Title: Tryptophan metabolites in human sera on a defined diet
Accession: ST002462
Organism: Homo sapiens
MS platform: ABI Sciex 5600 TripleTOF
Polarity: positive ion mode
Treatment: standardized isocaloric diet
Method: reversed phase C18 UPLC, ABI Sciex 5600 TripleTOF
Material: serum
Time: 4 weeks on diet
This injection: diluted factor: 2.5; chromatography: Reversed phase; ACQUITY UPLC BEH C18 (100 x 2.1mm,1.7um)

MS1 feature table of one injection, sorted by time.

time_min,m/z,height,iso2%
8.51,141.001,3.5e2,-
8.51,97.962,3.2e2,-
8.51,69.998,3.2e2,-
8.51,184.133,3.0e2,-
8.51,233.141,2.8e2,-
8.51,236.192,1.7e2,-
8.51,101.972,1.5e2,-
8.51,133.113,1.3e2,-
8.51,100.083,1.1e2,-
8.55,296.218,3.7e2,-
8.55,97.072,2.8e2,-
8.55,327.114,1.2e2,-
8.55,214.203,9.7e1,-
8.55,392.333,8.6e1,-
8.59,210.132,1.1e2,-
8.63,253.129,8.8e1,-
8.66,153.105,7.4e2,-
8.66,315.169,5.9e2,-
8.66,233.009,5.9e2,-
8.66,215.081,5.6e2,-
8.66,193.141,3.8e2,-
8.66,318.112,2.0e2,-
8.66,371.357,1.1e2,-
8.66,351.344,9.9e1,-
8.66,225.281,9.6e1,-
8.66,302.173,8.1e1,-
8.70,280.218,8.0e2,-
8.70,353.293,3.1e2,-
8.70,272.174,2.8e2,-
8.70,223.118,2.8e2,-
8.70,249.137,2.6e2,-
8.70,305.191,2.6e2,-
8.70,355.153,2.3e2,-
8.70,237.172,2.1e2,-
8.70,181.102,2.1e2,-
8.70,186.167,2.1e2,-
8.70,198.054,1.9e2,-
8.70,135.128,1.8e2,-
8.70,200.094,1.3e2,-
8.70,350.270,1.1e2,-
8.70,128.081,1.0e2,-
8.70,109.074,1.0e2,-
8.70,245.102,9.5e1,-
8.70,221.212,9.1e1,-
8.70,127.053,7.7e1,-
8.70,112.086,7.3e1,-
8.70,111.052,6.8e1,-
8.74,273.199,1.0e3,-
8.74,225.133,7.7e2,-
8.74,268.219,7.5e2,-
8.74,127.123,6.7e2,-
8.74,139.124,6.5e2,-
8.74,308.216,4.6e2,-
8.74,155.121,4.3e2,-
8.74,121.111,3.2e2,-
8.74,195.120,3.0e2,-
8.74,251.189,2.3e2,-
8.74,423.215,2.1e2,-
8.74,95.093,2.0e2,-
8.74,233.177,1.2e2,-
8.74,241.130,8.0e1,-
8.78,225.171,2.9e2,-
8.78,139.019,2.7e2,-
8.78,187.078,2.0e2,-
8.78,303.167,1.7e2,-
8.78,175.128,1.4e2,-
8.78,207.158,8.2e1,-
8.78,171.013,7.0e1,-
8.82,227.082,6.9e2,-
8.82,253.168,5.7e2,-
8.82,107.094,4.9e2,-
8.82,135.092,4.3e2,-
8.82,381.315,4.2e2,-
8.82,237.133,3.5e2,-
8.82,233.101,2.2e2,-
8.82,244.216,1.5e2,-
8.82,59.053,8.8e1,-
8.82,183.092,6.3e1,-
8.86,464.245,7.2e2,-
8.86,250.205,1.6e2,-
8.86,315.215,9.5e1,-
8.89,271.235,5.3e2,-
8.89,209.137,2.5e2,-
8.89,170.134,2.2e2,-
8.89,133.112,1.3e2,-
8.89,130.097,6.0e1,-
8.93,109.073,4.4e1,-
8.97,172.150,8.8e2,-
8.97,126.976,2.9e2,-
8.97,419.310,2.7e2,-
8.97,315.270,2.3e2,-
8.97,236.192,2.0e2,-
8.97,199.114,1.9e2,-
8.97,158.018,1.0e2,-
8.97,98.991,6.4e1,-
8.97,179.089,5.3e1,-
9.01,338.271,3.5e2,-
9.01,84.966,2.1e2,-
9.01,123.064,2.1e2,-
9.01,355.112,1.6e2,-
9.01,144.079,1.1e2,-
9.01,353.356,1.1e2,-
9.01,136.124,9.8e1,-
9.01,268.136,9.7e1,-
9.01,203.199,7.0e1,-
9.05,95.093,7.4e2,-
9.05,85.070,7.4e2,-
9.05,139.124,6.5e2,-
9.05,299.113,6.1e2,-
9.05,137.144,5.0e2,-
9.05,81.076,4.7e2,-
9.05,245.249,4.0e2,-
9.05,121.111,3.2e2,-
9.05,238.144,3.2e2,-
9.05,91.061,2.7e2,-
9.05,123.127,2.6e2,-
9.05,119.570,2.3e2,-
9.05,105.079,2.1e2,-
9.05,99.087,1.6e2,-
9.05,271.291,6.5e1,-
9.05,254.205,5.4e1,-
9.05,86.103,4.8e1,-
9.05,180.084,4.6e1,-
9.09,107.094,2.3e2,-
9.09,145.968,1.6e2,-
9.09,126.066,1.6e2,-
9.09,97.072,1.4e2,-
9.09,172.994,1.2e2,-
9.09,197.102,9.0e1,-
9.09,102.021,7.1e1,-
9.09,108.969,6.0e1,-
9.09,87.949,5.4e1,-
9.12,277.173,3.8e2,-
9.12,237.174,3.1e2,-
9.12,69.049,1.9e2,-
9.12,315.170,1.7e2,-
9.12,241.277,1.3e2,-
9.16,297.252,6.1e2,-
9.16,296.183,2.7e2,-
9.16,341.195,2.3e2,-
9.16,316.248,2.3e2,-
9.16,111.089,1.8e2,-
9.16,131.980,1.7e2,-
9.16,151.125,1.6e2,-
9.16,211.121,1.6e2,-
9.16,127.049,1.5e2,-
9.16,195.138,1.4e2,-
9.16,163.127,1.3e2,-
9.16,167.934,1.2e2,-
9.16,235.121,1.2e2,-
9.16,163.091,1.1e2,-
9.16,155.096,9.5e1,-
9.16,168.080,9.4e1,-
9.16,91.512,9.2e1,-
9.16,143.048,8.6e1,-
9.16,138.070,8.5e1,-
9.16,196.122,7.9e1,-
9.16,103.964,6.6e1,-
9.20,119.095,1.0e3,-
9.20,193.103,2.8e2,-
9.20,197.136,2.2e2,-
9.20,137.074,9.8e1,-
9.24,281.167,3.5e2,-
9.24,241.169,3.3e2,-
9.24,279.124,2.9e2,-
9.24,156.981,2.5e2,-
9.24,267.189,1.7e2,-
9.24,56.968,1.6e2,-
9.24,188.087,9.6e1,-
9.24,101.949,7.1e1,-
9.28,339.302,1.1e3,-
9.28,379.300,8.8e2,-
9.28,139.088,8.4e1,-
9.32,159.132,2.4e2,-
9.32,325.200,2.2e2,-
9.32,259.182,1.3e2,-
9.32,178.141,1.0e2,-
9.32,158.132,9.7e1,-
9.32,327.117,9.7e1,-
9.32,258.124,8.9e1,-
9.35,167.159,1.0e3,-
9.35,273.199,1.0e3,-
9.35,149.146,9.8e2,-
9.35,255.187,6.9e2,-
9.35,177.144,3.4e2,-
9.35,327.264,2.4e2,-
9.35,133.112,9.2e1,-
9.35,186.240,6.8e1,-
9.35,279.153,6.7e1,-
9.39,370.319,1.0e3,-
9.39,183.120,3.7e2,-
9.39,340.304,2.0e2,-
9.39,283.145,1.8e2,-
9.39,203.072,1.6e2,-
9.39,265.170,1.6e2,-
9.39,172.010,1.6e2,-
9.39,234.114,1.4e2,-
9.39,161.113,1.4e2,-
9.39,141.000,1.3e2,-
9.39,211.154,1.3e2,-
